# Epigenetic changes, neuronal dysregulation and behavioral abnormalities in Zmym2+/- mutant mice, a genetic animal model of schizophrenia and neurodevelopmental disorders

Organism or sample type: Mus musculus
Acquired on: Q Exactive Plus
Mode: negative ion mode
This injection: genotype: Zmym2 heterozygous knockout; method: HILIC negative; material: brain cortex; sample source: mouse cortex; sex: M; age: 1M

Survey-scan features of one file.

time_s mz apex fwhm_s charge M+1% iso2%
63 461.291 2.2e5 9 1 46 -
63 543.296 2.0e5 8 - - -
63 296.260 1.4e5 2 1 24 -
64 97.988 8.3e5 3 - - -
64 298.276 2.9e5 2 1 21 -
64 563.354 2.7e5 3 1 35 -
64 309.223 1.9e5 6 1 27 -
64 322.276 1.5e5 2 1 22 -
64 285.223 1.1e6 7 1 22 3
64 303.233 8.0e5 7 1 21 -
64 610.545 2.0e5 10 1 45 -
64 235.122 1.4e5 4 - - -
64 94.981 6.1e5 2 - - -
64 208.073 3.8e5 56 - - -
64 608.527 1.8e5 8 1 30 -
64 175.035 1.1e5 2 - - -
64 123.057 2.6e5 11 - - -
65 623.547 1.1e6 10 - - -
65 208.069 2.5e5 55 - - -
65 706.639 2.4e5 10 - - -
65 119.017 7.3e5 20 - - -
65 626.566 3.2e5 10 1 18 -
65 596.527 1.8e5 9 - - -
65 174.059 1.7e5 14 - - -
65 707.642 1.2e5 10 - - -
66 94.981 6.7e5 3 - - -
66 228.161 1.2e5 12 - - -
66 97.988 7.6e5 2 - - -
66 73.029 2.6e5 2 - - -
66 209.067 2.1e5 15 - - -
66 385.224 1.3e5 6 - - -
67 369.229 1.1e5 8 - - -
67 236.106 3.1e5 13 - - -
67 95.997 2.8e5 11 - - -
67 98.025 1.2e5 25 - - -
68 193.054 4.5e5 58 - - -
68 294.180 1.5e5 13 - - -
68 202.054 1.2e5 57 - - -
68 301.167 1.1e5 11 - - -
68 129.061 3.7e5 1 - - -
